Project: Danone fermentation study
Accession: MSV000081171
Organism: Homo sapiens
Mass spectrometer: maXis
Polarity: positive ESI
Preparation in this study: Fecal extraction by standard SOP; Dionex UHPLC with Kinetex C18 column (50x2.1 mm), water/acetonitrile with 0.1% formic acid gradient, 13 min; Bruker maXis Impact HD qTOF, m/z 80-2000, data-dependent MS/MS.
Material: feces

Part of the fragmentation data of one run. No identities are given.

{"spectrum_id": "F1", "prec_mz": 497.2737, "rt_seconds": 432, "moz": [497.273,494.565,495.254,495.571,441.208,365.196,495.365,89.059,494.353,393.190,101.070,385.145,315.178,85.102,366.193,495.160,442.208,283.174,95.085,227.123,492.303,478.411,479.393,285.206,380.381,483.369,329.092,494.436,119.045,233.077,151.102,366.321,103.077,350.244,270.162,337.098], "i": [1.00,0.47,0.40,0.19,0.18,0.14,0.07,0.06,0.05,0.05,0.04,0.04,0.03,0.03,0.03,0.03,0.03,0.03,0.03,0.03,0.03,0.03,0.03,0.02,0.02,0.02,0.02,0.02,0.02,0.02,0.02,0.02,0.02,0.02,0.02,0.02]}

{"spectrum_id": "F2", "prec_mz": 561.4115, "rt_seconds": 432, "moz": [117.092,559.378,175.131,233.178,166.129,108.087,137.106,97.104,133.088,135.116,146.112,261.103,195.150,115.075,222.237,543.464,245.221,163.078,245.083,183.128,204.152,244.294,263.247,397.291,419.247,254.218,559.476,486.788,197.152,199.139,209.116,239.105,291.174,559.216,230.980,266.134], "i": [1.00,0.95,0.53,0.18,0.16,0.14,0.13,0.12,0.11,0.11,0.11,0.11,0.11,0.10,0.09,0.08,0.08,0.08,0.08,0.08,0.08,0.07,0.07,0.07,0.07,0.07,0.07,0.07,0.07,0.07,0.07,0.07,0.07,0.07,0.06,0.06]}

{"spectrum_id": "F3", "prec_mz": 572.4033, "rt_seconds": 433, "moz": [117.090,186.127,81.031,337.104,175.135,215.144,569.404,233.176,569.464,244.165,365.140,570.411,101.061,371.239,389.255,447.304,395.342,204.153,273.186,349.258,393.346,163.074,173.134,159.115,569.314,251.190,179.106,261.112,193.147,165.090,570.481,213.162,291.221,505.345,537.399], "i": [1.00,0.62,0.45,0.43,0.39,0.35,0.29,0.26,0.20,0.18,0.17,0.16,0.15,0.14,0.13,0.13,0.13,0.12,0.12,0.12,0.12,0.11,0.11,0.11,0.11,0.11,0.10,0.10,0.10,0.10,0.10,0.10,0.10,0.09,0.09]}

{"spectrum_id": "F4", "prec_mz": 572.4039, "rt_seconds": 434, "moz": [117.092,175.136,186.124,337.106,291.216,215.146,233.178,261.116,99.082,505.335,570.379,569.389,81.028,157.103,189.112,331.206,115.078,313.194,447.303,555.437,118.096,447.403,395.365,569.461,407.307,101.099,81.069,365.133,551.400,570.470,177.112,222.153,262.186,481.249,233.149,244.166], "i": [1.00,0.57,0.40,0.32,0.30,0.29,0.28,0.24,0.23,0.19,0.18,0.18,0.17,0.17,0.12,0.12,0.12,0.12,0.12,0.12,0.11,0.11,0.11,0.11,0.11,0.10,0.10,0.09,0.09,0.09,0.09,0.09,0.09,0.09,0.09,0.09]}

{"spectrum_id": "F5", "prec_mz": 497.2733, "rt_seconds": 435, "moz": [497.272,494.568,441.209,495.567,385.146,495.258,442.214,85.102,277.218,495.362,480.394,121.100,386.150,494.340,242.285,329.085,495.312,133.070,494.507,320.228,195.058,479.401,494.446,245.138,477.403,151.073,107.084,148.121,182.106,187.147,283.172,339.307,279.200,298.338,436.397,173.132], "i": [1.00,0.23,0.17,0.07,0.07,0.06,0.03,0.02,0.02,0.02,0.02,0.02,0.02,0.02,0.02,0.01,0.01,0.01,0.01,0.01,0.01,0.01,0.01,0.01,0.01,0.01,0.01,0.01,0.01,0.01,0.01,0.01,0.01,0.01,0.01,0.01]}

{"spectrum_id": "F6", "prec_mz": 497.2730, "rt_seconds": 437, "moz": [497.272,494.571,495.567,441.205,442.212,495.262,495.346,495.295,495.390,259.207,199.119,245.136,385.160,227.123,173.126,477.336,487.826,274.196,430.359,121.104,149.134,424.286,195.106,261.118,277.219,494.357,212.255,315.254,189.112,479.395,441.123,494.485,248.102,455.243,462.367,271.215], "i": [1.00,0.62,0.36,0.13,0.09,0.07,0.06,0.05,0.04,0.04,0.04,0.04,0.04,0.04,0.04,0.04,0.04,0.04,0.04,0.03,0.03,0.03,0.03,0.03,0.03,0.03,0.03,0.03,0.03,0.03,0.03,0.03,0.03,0.03,0.03,0.03]}

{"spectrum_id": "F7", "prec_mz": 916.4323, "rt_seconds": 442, "moz": [601.311,602.315,315.098,601.245,603.320,789.986,527.245,259.036,499.243,179.066,912.628,677.968,321.929], "i": [1.00,0.31,0.09,0.05,0.05,0.05,0.05,0.04,0.03,0.03,0.03,0.02,0.02]}

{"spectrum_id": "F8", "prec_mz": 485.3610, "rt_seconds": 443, "moz": [485.360,483.388,482.280,149.066,482.374,483.287,367.309,247.207,411.197,95.089,470.329,467.357,277.219,173.061,402.303,441.310,462.390,83.086,244.158,271.202,316.148,406.251,483.001,134.110,200.975,225.139,261.115,282.277,448.376,124.078,271.176,444.661,107.060,143.107,187.146,275.241], "i": [1.00,0.55,0.05,0.04,0.04,0.03,0.03,0.03,0.03,0.03,0.03,0.03,0.03,0.03,0.03,0.02,0.02,0.02,0.02,0.02,0.02,0.02,0.02,0.02,0.02,0.02,0.02,0.02,0.02,0.02,0.02,0.02,0.02,0.02,0.02,0.02]}

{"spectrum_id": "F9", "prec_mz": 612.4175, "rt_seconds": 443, "moz": [612.414,117.092,186.124,609.927,610.436,244.159,157.103,599.431,389.262,610.334,115.078,205.168,430.375,418.801,467.343,221.151,173.130,411.352,113.061,244.129,295.232,601.435,143.109,175.137,258.171,609.412,89.060,187.141,195.116,206.138,255.156,505.333,577.353], "i": [1.00,0.12,0.08,0.04,0.04,0.03,0.03,0.03,0.03,0.03,0.03,0.02,0.02,0.02,0.02,0.02,0.02,0.02,0.02,0.02,0.02,0.02,0.02,0.02,0.02,0.02,0.02,0.02,0.02,0.02,0.02,0.02,0.02]}

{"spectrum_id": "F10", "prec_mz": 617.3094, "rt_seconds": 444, "moz": [617.307,615.423,315.097,561.252,389.169,269.131,614.411,613.919,259.035,543.232,270.142,195.064,275.034,333.112,401.286,615.381,177.028,505.180,600.423,614.930,179.067,351.152,531.490,316.098,613.387,319.217,443.190,246.165,260.038,440.287,175.073,544.235,459.181,615.088,347.185,173.123], "i": [1.00,0.11,0.11,0.09,0.07,0.06,0.06,0.06,0.05,0.05,0.05,0.04,0.04,0.04,0.04,0.03,0.03,0.03,0.03,0.03,0.03,0.03,0.03,0.03,0.03,0.03,0.03,0.03,0.03,0.03,0.02,0.02,0.02,0.02,0.02,0.02]}

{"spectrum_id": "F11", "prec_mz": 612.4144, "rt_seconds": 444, "moz": [612.415,244.162,609.371,215.144,117.090,269.136,609.923,608.855,186.124,595.330,610.411,609.420,233.169,175.131,503.320,609.967,111.083,233.186,180.995,189.165,271.109,315.093,389.245,609.281,179.068,489.830,291.231,596.322,609.875,317.167,329.214], "i": [1.00,0.08,0.08,0.08,0.07,0.06,0.05,0.04,0.04,0.04,0.04,0.04,0.04,0.03,0.03,0.03,0.03,0.03,0.03,0.03,0.03,0.03,0.03,0.03,0.02,0.02,0.02,0.02,0.02,0.02,0.02]}

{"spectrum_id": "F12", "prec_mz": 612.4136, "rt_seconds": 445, "moz": [612.415,215.147,595.327,117.091,609.414,609.359,610.438,186.123,180.991,269.137,610.385,233.175,244.163,609.921,609.946,99.119,81.031,447.295,167.070,293.128,596.334,315.096,505.328,609.473,95.085,175.134,349.183,197.122,367.200], "i": [1.00,0.09,0.08,0.07,0.07,0.07,0.05,0.05,0.05,0.04,0.04,0.04,0.04,0.03,0.03,0.03,0.03,0.03,0.03,0.03,0.03,0.02,0.02,0.02,0.02,0.02,0.02,0.02,0.02]}

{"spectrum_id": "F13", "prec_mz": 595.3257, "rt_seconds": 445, "moz": [180.992,465.189,99.008,117.091,593.428,521.248,593.369,262.992,155.071,235.000,539.257,579.327,108.082,409.120,134.985,349.174,592.402,196.988,162.980,283.257,311.128,310.314,353.066,592.352,99.080,466.200,231.156,139.094,505.267,593.267,138.114,183.139,430.774,181.988,407.310,88.050], "i": [1.00,0.60,0.39,0.38,0.30,0.22,0.21,0.21,0.20,0.19,0.18,0.17,0.17,0.14,0.13,0.13,0.13,0.13,0.12,0.12,0.12,0.11,0.11,0.11,0.10,0.10,0.10,0.10,0.10,0.10,0.10,0.10,0.10,0.09,0.09,0.09]}

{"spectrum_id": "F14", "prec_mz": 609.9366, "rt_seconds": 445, "moz": [117.090,601.428,595.328,186.126,244.166,607.408,175.131,608.380,215.145,601.930,149.063,302.207,389.256,157.122,233.171,598.386,273.193,505.327,267.153,291.194,209.056,202.178,476.324,591.366,125.000,101.097,247.220,312.234,485.330,133.102], "i": [1.00,0.65,0.63,0.62,0.54,0.54,0.48,0.45,0.45,0.44,0.33,0.32,0.31,0.30,0.26,0.26,0.24,0.24,0.23,0.23,0.22,0.22,0.21,0.21,0.20,0.20,0.20,0.20,0.19,0.19]}

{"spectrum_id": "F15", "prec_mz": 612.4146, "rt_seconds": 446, "moz": [612.414,180.991,215.148,186.125,609.334,609.927,609.409,610.367,610.430,209.055,273.189,155.071,601.416,99.080,331.236,265.124,315.089,173.079,610.316,609.293,117.090,259.038,244.166,505.342,577.480,610.468,465.182,173.131,609.186,429.294,163.046,278.994,475.373,118.096,222.195,125.096], "i": [1.00,0.09,0.09,0.06,0.06,0.06,0.05,0.05,0.04,0.04,0.04,0.04,0.04,0.03,0.03,0.03,0.03,0.03,0.03,0.03,0.03,0.03,0.03,0.03,0.03,0.03,0.03,0.03,0.03,0.02,0.02,0.02,0.02,0.02,0.02,0.02]}

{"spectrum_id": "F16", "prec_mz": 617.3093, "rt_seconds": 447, "moz": [617.310,315.099,615.440,614.422,389.164,561.245,269.132,613.928,259.035,179.070,275.028,159.019,316.099,459.273,289.115,333.111,515.233,270.146,543.228,614.893,544.248,317.172,152.112,287.116,401.286,485.366,167.069,194.115,476.688,524.328,614.486,562.253,185.084,246.919,306.165,319.202], "i": [1.00,0.17,0.13,0.08,0.08,0.08,0.07,0.05,0.04,0.04,0.04,0.04,0.04,0.03,0.03,0.03,0.03,0.03,0.03,0.03,0.03,0.03,0.03,0.03,0.02,0.02,0.02,0.02,0.02,0.02,0.02,0.02,0.02,0.02,0.02,0.02]}

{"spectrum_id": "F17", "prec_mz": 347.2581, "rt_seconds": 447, "moz": [347.256,125.100,141.156,249.091,104.077,115.055,244.041,131.000,289.125,107.085], "i": [1.00,0.09,0.09,0.09,0.08,0.07,0.07,0.06,0.06,0.05]}

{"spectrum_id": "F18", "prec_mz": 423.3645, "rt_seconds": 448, "moz": [423.363,215.181,109.105,269.237,175.147,180.991,229.199,161.133,255.210,243.219,201.169,177.164,135.118,191.183,283.247,233.231,203.179,189.158,259.244,405.355,133.100,145.098,227.180,257.224,235.204,293.123,123.117,159.116,171.125,216.188,173.140,163.142,199.158,217.197,261.206,121.097], "i": [1.00,0.15,0.14,0.13,0.13,0.13,0.13,0.12,0.12,0.11,0.11,0.11,0.10,0.10,0.10,0.10,0.09,0.09,0.09,0.08,0.08,0.08,0.08,0.08,0.07,0.07,0.07,0.07,0.06,0.06,0.06,0.06,0.06,0.06,0.06,0.06]}

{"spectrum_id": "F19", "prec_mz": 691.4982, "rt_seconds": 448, "moz": [691.496,689.373,688.475,337.105,688.524,688.425,689.483,338.683,293.227,365.142,425.320,179.147,133.086,357.270,689.745,495.804,630.884,470.403,685.442,125.082,315.256,366.142,132.093,225.108,420.798,682.943,280.236,424.304,689.535,244.124,205.949,279.235,401.296,686.941,689.304,385.241], "i": [1.00,0.07,0.06,0.06,0.06,0.05,0.05,0.04,0.04,0.04,0.04,0.04,0.03,0.03,0.03,0.03,0.03,0.03,0.03,0.03,0.03,0.03,0.03,0.02,0.02,0.02,0.02,0.02,0.02,0.02,0.02,0.02,0.02,0.02,0.02,0.02]}

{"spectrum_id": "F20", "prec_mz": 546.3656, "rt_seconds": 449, "moz": [381.194,251.054,223.062,455.268,177.053,325.129,179.073,252.059,207.067,382.188,337.100,543.374,269.061,169.048,495.256,178.060,205.054,449.261,151.078,156.139,177.003,307.119,233.079,279.119,451.266,544.399,241.078,297.131,281.130,543.341,217.159,477.234,399.200,409.267,85.068,87.044], "i": [1.00,0.63,0.56,0.37,0.28,0.21,0.18,0.16,0.16,0.14,0.12,0.11,0.10,0.09,0.08,0.08,0.07,0.07,0.07,0.06,0.06,0.06,0.06,0.06,0.06,0.05,0.05,0.05,0.05,0.05,0.04,0.04,0.04,0.04,0.04,0.04]}

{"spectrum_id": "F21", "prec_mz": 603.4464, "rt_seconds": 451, "moz": [603.446,601.321,597.386,601.441,600.462,601.467,499.249,365.128,527.243,600.497,597.883,600.374,594.913,600.408,175.132,185.125,244.167,201.161,539.457,598.390,601.393,85.100,117.090,393.212,472.181,143.108,595.319,118.095,137.131,321.276,365.155,319.229,583.476,115.074,311.160,251.184], "i": [1.00,0.08,0.04,0.03,0.03,0.03,0.03,0.03,0.03,0.03,0.03,0.02,0.02,0.02,0.02,0.02,0.02,0.02,0.02,0.02,0.02,0.02,0.02,0.02,0.02,0.01,0.01,0.01,0.01,0.01,0.01,0.01,0.01,0.01,0.01,0.01]}

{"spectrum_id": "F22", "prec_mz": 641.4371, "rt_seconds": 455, "moz": [641.436,325.201,117.092,337.104,244.167,639.455,273.191,186.125,215.145,81.030,638.958,157.109,326.199,233.174,639.375,177.114,149.101,409.493,274.174,339.104,638.505,175.131,81.073,373.762,203.144,95.089,109.102,131.088,382.193,395.237,389.768,632.384,634.896], "i": [1.00,0.32,0.17,0.16,0.13,0.12,0.11,0.10,0.09,0.09,0.09,0.07,0.06,0.06,0.06,0.05,0.05,0.05,0.04,0.04,0.04,0.04,0.04,0.04,0.03,0.03,0.03,0.03,0.03,0.03,0.03,0.03,0.03]}

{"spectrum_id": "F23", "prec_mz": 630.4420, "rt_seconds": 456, "moz": [117.092,175.132,186.124,215.146,619.395,244.168,325.197,157.105,627.408,489.345,309.284,233.175,619.893,101.098,389.250,81.032,350.271,255.158,487.327,291.210,349.253,273.197,407.297,99.078,563.378,331.236,367.117,149.061,628.441,119.084,505.340], "i": [1.00,0.54,0.46,0.44,0.29,0.28,0.25,0.21,0.17,0.17,0.16,0.16,0.15,0.13,0.13,0.12,0.12,0.12,0.11,0.11,0.11,0.10,0.09,0.09,0.09,0.09,0.09,0.09,0.08,0.08,0.08]}

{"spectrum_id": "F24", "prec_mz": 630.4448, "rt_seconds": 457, "moz": [117.091,233.176,244.166,215.148,186.126,619.401,175.133,81.031,157.104,291.213,273.183,619.893,389.243,99.080,157.122,505.335,627.412,564.382,628.466,489.337,270.711,325.198,627.455,620.413,331.211,447.291,85.098,186.101,563.371,101.096,411.127,569.358,302.216,429.274,331.168,455.166], "i": [1.00,0.65,0.43,0.43,0.36,0.30,0.29,0.29,0.25,0.24,0.22,0.18,0.18,0.17,0.17,0.17,0.16,0.14,0.14,0.14,0.12,0.12,0.11,0.11,0.11,0.11,0.11,0.11,0.11,0.10,0.10,0.10,0.10,0.10,0.09,0.09]}

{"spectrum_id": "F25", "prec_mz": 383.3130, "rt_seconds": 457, "moz": [383.313,338.343,339.342,135.111,199.173,128.097,230.836,296.299,114.089,237.221,251.062,323.262,381.271,174.133,366.333,367.344,151.074,156.141,233.219,139.111,212.241,226.220,268.262,339.195,111.045,123.043,188.998,198.189,86.057,282.277,307.251,156.038,167.014,338.217,381.319,110.103], "i": [1.00,0.14,0.05,0.03,0.03,0.02,0.02,0.02,0.02,0.02,0.02,0.02,0.02,0.02,0.02,0.02,0.01,0.01,0.01,0.01,0.01,0.01,0.01,0.01,0.01,0.01,0.01,0.01,0.01,0.01,0.01,0.01,0.01,0.01,0.01,0.01]}

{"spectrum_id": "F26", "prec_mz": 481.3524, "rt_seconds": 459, "moz": [481.353,479.359,466.373,441.375,95.087,127.113,149.139,382.867,141.099,206.019,479.299,176.157,310.284,125.058,169.023,315.008,350.239,357.334,479.217,98.985,99.081,143.003,443.285,465.281,135.118,164.150,189.100,273.265,319.732,405.076,420.685,339.214,394.231,417.711,449.318,463.352], "i": [1.00,0.02,0.01,0.01,0.01,0.01,0.01,0.01,0.01,0.01,0.01,0.01,0.01,0.01,0.01,0.01,0.01,0.01,0.01,0.01,0.01,0.01,0.01,0.01,0.01,0.01,0.01,0.01,0.01,0.01,0.01,0.01,0.01,0.01,0.01,0.01]}

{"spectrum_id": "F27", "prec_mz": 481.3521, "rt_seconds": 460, "moz": [481.353,479.346,85.029,221.139,97.104,175.107,193.185,467.392,426.382,461.359,267.284,479.443,133.100,351.286,364.164,315.119,259.251,359.193,225.082,257.187,442.374,135.110,139.114,159.119,177.166,310.267,341.303,463.335,125.084,183.050,427.858,443.403,371.447,398.246,423.277], "i": [1.00,0.06,0.02,0.02,0.02,0.02,0.01,0.01,0.01,0.01,0.01,0.01,0.01,0.01,0.01,0.01,0.01,0.01,0.01,0.01,0.01,0.01,0.01,0.01,0.01,0.01,0.01,0.01,0.01,0.01,0.01,0.01,0.01,0.01,0.01]}

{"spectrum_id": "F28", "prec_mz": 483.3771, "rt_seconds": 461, "moz": [483.377,481.359,481.550,480.545,467.371,125.095,189.113,89.066,206.171,335.244,85.101,95.087,227.115,239.234,127.069,157.100,239.110,375.220,441.375,480.385,265.250,194.132,80.948,292.151,269.103,289.188,411.135,187.068,192.773,479.440,138.098,185.001,187.033,461.319,193.787,465.451], "i": [1.00,0.42,0.07,0.07,0.03,0.02,0.02,0.02,0.02,0.02,0.02,0.02,0.01,0.01,0.01,0.01,0.01,0.01,0.01,0.01,0.01,0.01,0.01,0.01,0.01,0.01,0.01,0.01,0.01,0.01,0.01,0.01,0.01,0.01,0.01,0.01]}

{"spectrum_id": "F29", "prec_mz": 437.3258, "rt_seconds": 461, "moz": [437.322,161.132,435.264,137.103,311.272,417.322,133.102,156.093,211.165,253.139,435.347,84.080,109.102,157.106,435.303,231.145,128.055,255.222,351.274,187.147,279.164,421.371,227.178,399.348,277.126,320.261,321.132,141.051,184.073,197.132,356.786,365.318,420.349,153.994,384.326,392.338], "i": [1.00,0.08,0.07,0.05,0.05,0.05,0.05,0.05,0.05,0.05,0.05,0.05,0.05,0.05,0.05,0.05,0.04,0.04,0.04,0.04,0.04,0.04,0.04,0.04,0.04,0.04,0.04,0.04,0.04,0.04,0.04,0.04,0.03,0.03,0.03,0.03]}

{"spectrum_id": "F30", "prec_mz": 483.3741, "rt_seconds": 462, "moz": [483.377,481.359,480.552,189.109,97.102,481.551,227.131,480.351,95.086,125.096,361.117,463.383,83.087,107.080,445.369,481.267,316.194,413.283,99.117,480.743,481.707,143.105,221.229,133.070,153.131,235.240,156.106,212.156,326.836,245.227,476.936,480.511,160.013,412.254,108.087,149.131], "i": [1.00,0.24,0.09,0.03,0.03,0.02,0.02,0.01,0.01,0.01,0.01,0.01,0.01,0.01,0.01,0.01,0.01,0.01,0.01,0.01,0.01,0.01,0.01,0.01,0.01,0.01,0.01,0.01,0.01,0.01,0.01,0.01,0.01,0.01,0.01,0.01]}

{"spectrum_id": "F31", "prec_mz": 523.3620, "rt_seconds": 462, "moz": [523.359,521.307,520.319,520.824,521.368,309.278,121.100,81.071,506.279,162.135,509.116,520.541,213.055,85.064,159.120,193.124,351.156,453.352,365.146,461.418,489.348,123.084,132.082,521.805,450.233,323.219,434.253,485.336,99.076,166.092,508.386,197.116,265.137,161.059,168.129,177.111], "i": [1.00,0.22,0.16,0.16,0.08,0.07,0.05,0.05,0.05,0.04,0.04,0.04,0.03,0.03,0.03,0.03,0.03,0.03,0.03,0.03,0.03,0.03,0.03,0.03,0.03,0.03,0.03,0.03,0.03,0.03,0.03,0.03,0.03,0.02,0.02,0.02]}

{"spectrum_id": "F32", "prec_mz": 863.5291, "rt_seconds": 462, "moz": [863.527,551.323,552.328,861.572,85.102,445.321,523.362,860.553,477.249,859.611,551.225,258.154,553.320,291.208,305.127,313.225,489.363,550.412,627.866,155.105,277.077,153.064,600.328,743.793,133.087,607.333,95.083,296.252,324.174,365.149,263.182,509.700,524.379,858.845,332.186,354.223], "i": [1.00,0.74,0.22,0.06,0.05,0.05,0.05,0.05,0.05,0.04,0.04,0.03,0.03,0.03,0.03,0.03,0.03,0.03,0.03,0.03,0.03,0.03,0.03,0.03,0.03,0.03,0.03,0.03,0.03,0.03,0.03,0.03,0.03,0.03,0.03,0.03]}

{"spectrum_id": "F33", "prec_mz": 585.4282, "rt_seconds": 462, "moz": [583.394,585.435,575.873,583.478,575.364,109.100,125.000,515.364,411.144,95.083,87.046,481.258,565.456,135.115,101.057,463.238,223.169,427.111,261.160,321.057,567.440,133.085,489.337,505.287,337.106,577.390,101.094,156.096,179.158,321.186,569.435,83.088,121.101,197.127,299.073,175.156], "i": [1.00,0.78,0.62,0.53,0.39,0.34,0.33,0.33,0.30,0.29,0.26,0.24,0.24,0.24,0.23,0.23,0.22,0.22,0.21,0.21,0.21,0.21,0.21,0.21,0.20,0.20,0.19,0.19,0.19,0.19,0.19,0.18,0.18,0.18,0.18,0.17]}

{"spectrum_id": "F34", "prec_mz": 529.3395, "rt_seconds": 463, "moz": [269.065,325.127,251.056,195.064,381.195,339.292,527.380,270.069,227.129,353.187,252.063,151.078,251.127,283.160,509.396,152.083,455.264,526.383,149.061,341.291,223.061,279.127,527.228,197.074,340.287,382.187,245.140,269.022,382.217,395.315,526.828,246.146,291.215,527.315,85.029,399.190], "i": [1.00,0.97,0.96,0.66,0.48,0.38,0.31,0.28,0.27,0.23,0.23,0.23,0.23,0.22,0.21,0.21,0.20,0.19,0.17,0.17,0.14,0.14,0.13,0.13,0.13,0.13,0.13,0.13,0.12,0.11,0.11,0.11,0.11,0.11,0.10,0.10]}

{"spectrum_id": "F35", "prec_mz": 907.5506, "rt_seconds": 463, "moz": [907.549,489.335,904.607,903.579,533.373,445.317,117.091,147.842,903.535,728.657,905.615,363.253,893.914,282.232,481.370,159.087,98.991,379.241,466.538,552.328,133.084,335.175,616.467,170.026,273.247,119.106,387.133,591.286,535.416,870.501,123.032,329.229,382.354,904.887,905.116,163.110], "i": [1.00,0.07,0.07,0.06,0.05,0.04,0.04,0.04,0.04,0.03,0.03,0.03,0.03,0.03,0.03,0.03,0.03,0.03,0.03,0.03,0.03,0.03,0.03,0.03,0.03,0.02,0.02,0.02,0.02,0.02,0.02,0.02,0.02,0.02,0.02,0.02]}

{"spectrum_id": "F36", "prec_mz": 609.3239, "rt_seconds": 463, "moz": [609.328,606.413,489.346,597.387,607.472,553.282,515.361,573.439,553.256,367.113,445.313,537.322,101.069,310.285,147.056,606.456,607.390,411.139,577.401,165.096,375.211,560.388,164.928,485.484,137.059,229.165,235.143,592.462,81.031,89.062,246.144,598.894,157.122,229.193,551.279,587.270], "i": [1.00,0.17,0.15,0.14,0.12,0.11,0.11,0.11,0.10,0.10,0.09,0.09,0.09,0.09,0.08,0.08,0.08,0.08,0.08,0.08,0.08,0.07,0.07,0.07,0.07,0.07,0.07,0.07,0.06,0.06,0.06,0.06,0.06,0.06,0.06,0.06]}

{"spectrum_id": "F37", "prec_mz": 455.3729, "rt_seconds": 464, "moz": [455.367,203.178,269.215,325.307,453.341,441.370,436.361,158.151,421.350,131.091,123.122,405.662,437.353,133.085,97.065,439.363,81.072,182.160,178.133,231.215,381.272,414.664,287.231,438.348,263.224,413.185,239.244,95.087,147.102,357.153,423.344,125.098,206.165,270.157,297.159,153.088], "i": [1.00,0.28,0.19,0.16,0.16,0.14,0.14,0.13,0.13,0.12,0.12,0.12,0.12,0.11,0.11,0.11,0.11,0.10,0.10,0.10,0.10,0.10,0.10,0.10,0.09,0.09,0.09,0.09,0.09,0.09,0.09,0.08,0.08,0.08,0.08,0.08]}

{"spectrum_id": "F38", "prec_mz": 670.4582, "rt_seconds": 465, "moz": [670.456,667.517,365.141,668.517,366.141,667.459,668.445,215.145,667.388,175.138,633.489,666.448,415.237,505.334,666.953,319.240,429.273,117.089,631.259,280.967,621.700,81.033,149.067,244.176,668.401,127.115,319.188,325.197,603.368,634.469,148.004,293.219,573.281,573.460], "i": [1.00,0.66,0.30,0.23,0.13,0.12,0.11,0.10,0.10,0.09,0.09,0.09,0.07,0.07,0.07,0.07,0.07,0.06,0.06,0.06,0.06,0.06,0.06,0.06,0.06,0.06,0.06,0.06,0.06,0.06,0.06,0.06,0.06,0.06]}

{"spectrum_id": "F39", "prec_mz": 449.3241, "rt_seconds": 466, "moz": [449.325,447.320,173.136,241.089,303.231,413.341,213.147,239.148,111.079,293.142,399.269,366.139,173.091,197.074,446.400,186.094,211.106,245.183,183.043,215.168,213.190,430.371,101.097,203.020,242.194,357.285,273.253,135.123,155.015,161.131,180.137,190.175,221.185,245.148,307.270,433.309], "i": [1.00,0.16,0.16,0.13,0.13,0.12,0.12,0.12,0.12,0.11,0.11,0.10,0.10,0.10,0.10,0.09,0.09,0.09,0.09,0.09,0.08,0.08,0.08,0.08,0.08,0.08,0.08,0.07,0.07,0.07,0.07,0.07,0.07,0.07,0.07,0.07]}

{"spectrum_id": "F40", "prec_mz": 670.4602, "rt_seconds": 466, "moz": [670.457,667.513,668.509,667.973,215.148,365.134,175.130,325.196,663.429,117.090,186.126,668.437,366.136,667.444,337.099,668.606,533.370,157.107,667.394,667.905,99.082,311.259,389.250,659.966,668.708,302.710,197.984,217.162,337.133,650.502], "i": [1.00,0.25,0.15,0.11,0.07,0.05,0.05,0.05,0.05,0.04,0.04,0.04,0.04,0.04,0.04,0.03,0.03,0.03,0.03,0.03,0.03,0.03,0.03,0.03,0.03,0.03,0.02,0.02,0.02,0.02]}
